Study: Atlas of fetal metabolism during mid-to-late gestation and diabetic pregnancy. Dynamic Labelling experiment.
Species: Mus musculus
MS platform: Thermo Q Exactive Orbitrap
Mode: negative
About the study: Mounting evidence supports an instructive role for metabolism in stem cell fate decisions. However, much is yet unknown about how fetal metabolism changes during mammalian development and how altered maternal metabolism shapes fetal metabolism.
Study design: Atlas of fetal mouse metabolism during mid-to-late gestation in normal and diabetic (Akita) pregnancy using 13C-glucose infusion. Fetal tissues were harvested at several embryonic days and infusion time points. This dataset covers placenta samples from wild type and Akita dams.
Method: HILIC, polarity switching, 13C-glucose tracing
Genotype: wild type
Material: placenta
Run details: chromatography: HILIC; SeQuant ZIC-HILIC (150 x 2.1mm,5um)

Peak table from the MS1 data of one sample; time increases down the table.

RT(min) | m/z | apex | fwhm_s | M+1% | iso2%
7.18 | 443.8398 | 6.5e4 | 15 | - | -
7.18 | 367.9292 | 5.8e4 | 15 | - | -
7.18 | 115.0296 | 5.8e4 | 28 | - | -
7.18 | 268.9635 | 5.7e4 | 15 | - | -
7.18 | 102.0263 | 5.6e4 | 37 | - | -
7.18 | 379.1442 | 5.3e4 | 18 | - | -
7.18 | 116.9537 | 5.1e4 | 60 | - | -
7.18 | 95.0124 | 4.2e4 | 31 | - | -
7.18 | 167.0642 | 4.0e4 | 31 | - | -
7.23 | 307.1137 | 1.5e5 | 25 | - | -
7.23 | 168.9531 | 1.3e5 | 28 | - | -
7.23 | 190.9884 | 1.1e5 | 15 | - | -
7.23 | 111.0073 | 1.1e5 | 44 | - | -
7.23 | 145.0968 | 8.5e4 | 22 | - | -
7.23 | 290.1179 | 8.4e4 | 18 | - | -
7.23 | 469.0878 | 7.6e4 | 22 | - | -
7.23 | 328.9007 | 7.2e4 | 12 | - | -
7.23 | 217.0286 | 7.0e4 | 15 | - | -
7.23 | 131.0334 | 6.8e4 | 67 | - | -
7.23 | 217.0818 | 5.2e4 | 28 | - | -
7.23 | 209.0290 | 3.8e4 | 31 | - | -
7.23 | 228.9746 | 3.7e4 | 18 | - | -
7.23 | 443.1385 | 3.4e4 | 22 | - | -
7.28 | 204.9064 | 1.2e5 | 12 | - | -
7.28 | 264.1079 | 9.6e4 | 22 | - | -
7.28 | 187.1075 | 7.9e4 | 15 | - | -
7.28 | 173.0013 | 6.2e4 | 12 | - | -
7.28 | 166.9502 | 5.6e4 | 12 | - | -
7.28 | 145.0496 | 3.5e4 | 35 | - | -
7.28 | 259.1403 | 2.7e4 | 12 | - | -
7.33 | 247.0385 | 1.4e5 | 12 | - | -
7.33 | 291.9234 | 1.2e5 | 12 | - | -
7.33 | 172.9948 | 7.2e4 | 12 | - | -
7.33 | 155.0141 | 7.1e4 | 12 | - | -
7.33 | 72.0077 | 4.4e4 | 22 | - | -
7.33 | 202.1184 | 4.3e4 | 12 | - | -
7.33 | 250.0483 | 2.6e4 | 19 | - | -
7.38 | 209.9774 | 1.3e5 | 12 | - | -
7.38 | 142.0496 | 6.7e4 | 25 | - | -
7.38 | 90.0457 | 6.0e4 | 18 | - | -
7.38 | 419.9258 | 4.6e4 | 22 | - | -
7.38 | 310.0092 | 4.4e4 | 9 | - | -
7.38 | 389.9152 | 4.0e4 | 19 | - | -
7.38 | 177.9663 | 4.0e4 | 12 | - | -
7.38 | 353.0506 | 3.8e4 | 19 | - | -
7.38 | 217.0576 | 3.6e4 | 19 | - | -
7.38 | 316.9700 | 2.9e4 | 12 | - | -
7.43 | 307.9700 | 1.3e5 | 22 | - | -
7.43 | 236.0294 | 1.2e5 | 22 | - | -
7.43 | 140.0103 | 8.4e4 | 22 | - | -
7.43 | 343.0898 | 8.3e4 | 22 | - | -
7.43 | 249.9877 | 6.6e4 | 19 | - | -
7.43 | 267.9622 | 6.3e4 | 19 | - | -
7.43 | 160.0003 | 6.0e4 | 12 | - | -
7.43 | 260.8967 | 5.6e4 | 22 | - | -
7.43 | 156.0287 | 4.7e4 | 13 | - | -
7.43 | 343.9098 | 4.6e4 | 22 | - | -
7.43 | 161.9514 | 3.4e4 | 32 | - | -
7.43 | 196.0214 | 3.1e4 | 22 | - | -
7.43 | 114.9348 | 3.1e4 | 140 | - | -
7.43 | 301.9649 | 2.8e4 | 19 | - | -
7.49 | 298.0228 | 1.7e5 | 35 | - | -
7.49 | 295.0190 | 9.8e4 | 23 | - | -
7.49 | 316.0332 | 6.4e4 | 32 | - | -
7.49 | 144.0764 | 4.5e4 | 13 | - | -
7.49 | 498.7080 | 3.9e4 | 38 | - | -
7.49 | 423.0283 | 3.8e4 | 25 | - | -
7.49 | 272.8370 | 3.4e4 | 19 | - | -
7.49 | 116.9626 | 3.4e4 | 32 | - | -
7.49 | 116.9542 | 3.4e4 | 41 | - | -
7.49 | 634.6214 | 3.4e4 | 26 | - | -
7.49 | 348.9485 | 2.9e4 | 16 | - | -
7.49 | 366.9589 | 2.9e4 | 19 | - | -
7.49 | 190.0344 | 2.7e4 | 38 | - | -
7.49 | 180.9504 | 2.5e4 | 19 | - | -
7.49 | 245.9905 | 2.4e4 | 16 | - | -
7.49 | 266.0098 | 2.3e4 | 38 | - | -
7.49 | 458.7541 | 2.1e4 | 26 | - | -
7.49 | 162.9523 | 2.1e4 | 16 | - | -
7.49 | 132.8664 | 1.8e4 | 19 | - | -
7.49 | 241.2163 | 1.8e4 | 317 | - | -
7.54 | 196.9247 | 1.3e5 | 25 | - | -
7.54 | 168.0417 | 1.1e5 | 25 | - | -
7.54 | 382.0991 | 4.3e4 | 13 | - | -
7.54 | 152.9346 | 3.9e4 | 29 | - | -
7.54 | 125.9584 | 3.8e4 | 42 | - | -
7.54 | 375.9595 | 3.5e4 | 10 | - | -
7.54 | 123.9006 | 3.3e4 | 157 | - | -
7.54 | 552.6756 | 3.1e4 | 35 | - | -
7.54 | 250.0922 | 3.1e4 | 16 | - | -
7.54 | 327.9362 | 3.0e4 | 22 | - | -
7.54 | 596.6656 | 2.8e4 | 26 | - | -
7.54 | 148.0600 | 2.5e4 | 13 | - | -
7.54 | 277.9781 | 2.3e4 | 16 | - | -
7.54 | 136.9220 | 2.0e4 | 13 | - | -
7.54 | 338.0039 | 2.0e4 | 16 | - | -
7.59 | 152.0104 | 9.4e4 | 29 | - | -
7.59 | 260.0063 | 7.6e4 | 25 | - | -
7.59 | 115.0490 | 7.1e4 | 13 | - | -
7.59 | 95.9604 | 7.0e4 | 25 | - | -
7.59 | 252.0382 | 6.4e4 | 19 | - | -
7.59 | 190.0167 | 4.6e4 | 13 | - | -
7.59 | 118.9502 | 3.5e4 | 25 | - | -
7.59 | 192.9879 | 2.4e4 | 26 | - | -
7.59 | 96.9715 | 1.8e4 | 13 | - | -
7.59 | 136.9608 | 1.7e4 | 13 | - | -
7.65 | 480.1819 | 6.5e4 | 19 | - | -
7.65 | 372.0800 | 4.9e4 | 19 | - | -
7.65 | 229.0818 | 4.3e4 | 19 | - | -
7.65 | 316.1139 | 4.2e4 | 19 | - | -
7.65 | 122.0345 | 1.6e4 | 16 | - | -
7.65 | 189.0762 | 1.3e4 | 19 | - | -
7.70 | 208.9611 | 1.0e5 | 16 | - | -
7.70 | 144.9740 | 6.6e4 | 96 | - | -
7.70 | 274.0329 | 5.2e4 | 19 | - | -
7.70 | 185.0555 | 3.7e4 | 32 | - | -
7.70 | 312.0594 | 2.8e4 | 13 | - | -
7.70 | 239.0157 | 2.8e4 | 16 | - | -
7.70 | 636.6195 | 1.6e4 | 16 | - | -
7.70 | 538.7003 | 1.5e4 | 13 | - | -
7.75 | 174.0152 | 1.7e5 | 23 | - | -
7.75 | 211.0002 | 1.4e5 | 26 | 14 | 18
7.75 | 212.0431 | 1.3e5 | 16 | 21 | -
7.75 | 196.0688 | 3.7e4 | 13 | - | -
7.75 | 536.7022 | 3.6e4 | 32 | - | -
7.75 | 482.7338 | 3.2e4 | 20 | - | -
7.75 | 618.6477 | 2.8e4 | 32 | - | -
7.75 | 221.1537 | 1.4e4 | 29 | - | -
7.81 | 150.0329 | 1.4e5 | 16 | - | -
7.81 | 398.7905 | 1.0e5 | 33 | - | -
7.81 | 203.9839 | 8.0e4 | 13 | - | -
7.81 | 171.0397 | 7.5e4 | 20 | - | -
7.81 | 480.7359 | 7.3e4 | 32 | - | -
7.81 | 253.0491 | 7.2e4 | 23 | - | -
7.81 | 173.0918 | 6.2e4 | 16 | - | -
7.81 | 186.9573 | 4.4e4 | 13 | - | -
7.81 | 596.0183 | 3.0e4 | 10 | - | -
7.81 | 108.0111 | 3.0e4 | 13 | - | -
7.81 | 520.7283 | 2.9e4 | 23 | - | -
7.81 | 400.7885 | 2.8e4 | 26 | - | -
7.81 | 561.0722 | 2.5e4 | 13 | - | -
7.81 | 602.6736 | 2.4e4 | 20 | - | -
7.81 | 126.0018 | 2.2e4 | 29 | - | -
7.81 | 407.7908 | 2.1e4 | 16 | - | -
7.81 | 467.0123 | 1.8e4 | 13 | - | -
7.81 | 466.7597 | 1.6e4 | 17 | - | -
7.81 | 205.1587 | 1.4e4 | 658 | - | -
7.86 | 525.0540 | 1.8e5 | 20 | 16 | -
7.86 | 342.8243 | 1.5e5 | 42 | - | -
7.86 | 258.0376 | 1.0e5 | 24 | - | -
7.86 | 509.0801 | 7.8e4 | 17 | - | -
7.86 | 416.0252 | 6.6e4 | 17 | - | -
7.86 | 464.7619 | 5.8e4 | 23 | - | -
7.86 | 344.8221 | 3.1e4 | 39 | - | -
7.86 | 269.8793 | 3.0e4 | 42 | - | -
7.86 | 587.0544 | 2.7e4 | 17 | - | -
7.86 | 325.8455 | 2.1e4 | 26 | - | -
7.86 | 318.0586 | 2.1e4 | 13 | - | -
7.86 | 504.7544 | 1.8e4 | 17 | - | -
7.86 | 230.0210 | 1.7e4 | 16 | - | -
7.86 | 586.6997 | 1.7e4 | 13 | - | -
7.86 | 167.0524 | 1.6e4 | 23 | - | -
7.86 | 155.1063 | 1.2e4 | 13 | - | -
7.92 | 119.0246 | 1.5e5 | 24 | - | -
7.92 | 216.1342 | 1.2e5 | 13 | - | -
7.92 | 73.0281 | 1.1e5 | 27 | - | -
7.92 | 360.9832 | 9.2e4 | 17 | - | -
7.92 | 154.0010 | 7.6e4 | 13 | - | -
7.92 | 337.0545 | 6.5e4 | 20 | - | -
7.92 | 326.0376 | 6.5e4 | 17 | - | -
7.92 | 136.9744 | 6.2e4 | 13 | - | -
7.92 | 382.8166 | 5.8e4 | 23 | - | -
7.92 | 345.0092 | 5.3e4 | 17 | - | -
7.92 | 338.0577 | 3.5e4 | 17 | - | -
7.92 | 120.0279 | 3.5e4 | 21 | - | -
7.92 | 74.0314 | 3.0e4 | 17 | - | -
7.92 | 340.0644 | 3.0e4 | 14 | - | -
7.92 | 327.0409 | 2.8e4 | 17 | - | -
7.92 | 339.0611 | 2.7e4 | 14 | - | -
7.92 | 132.0651 | 2.2e4 | 13 | - | -
7.92 | 206.9102 | 1.9e4 | 42 | - | -
7.97 | 192.0168 | 1.5e5 | 21 | - | -
7.97 | 113.0230 | 1.2e5 | 33 | - | -
7.97 | 172.9565 | 1.1e5 | 46 | - | -
7.97 | 326.8505 | 7.2e4 | 23 | - | -
7.97 | 130.0608 | 7.1e4 | 17 | - | -
7.97 | 154.9460 | 7.1e4 | 46 | - | -
7.97 | 287.9761 | 6.4e4 | 14 | - | -
7.97 | 244.9049 | 6.2e4 | 27 | - | -
7.97 | 294.0487 | 5.5e4 | 21 | - | -
7.97 | 455.1526 | 4.7e4 | 14 | - | -
7.97 | 426.1603 | 4.7e4 | 17 | - | -
7.97 | 313.0432 | 4.3e4 | 17 | - | -
7.97 | 269.9656 | 4.1e4 | 14 | - | -
7.97 | 199.0544 | 3.6e4 | 27 | - | -
7.97 | 196.0442 | 3.3e4 | 27 | - | -
7.97 | 166.0604 | 2.2e4 | 91 | - | -
7.97 | 262.8770 | 2.0e4 | 36 | - | -
7.97 | 297.0588 | 1.7e4 | 14 | - | -
7.97 | 448.1116 | 1.7e4 | 27 | - | -
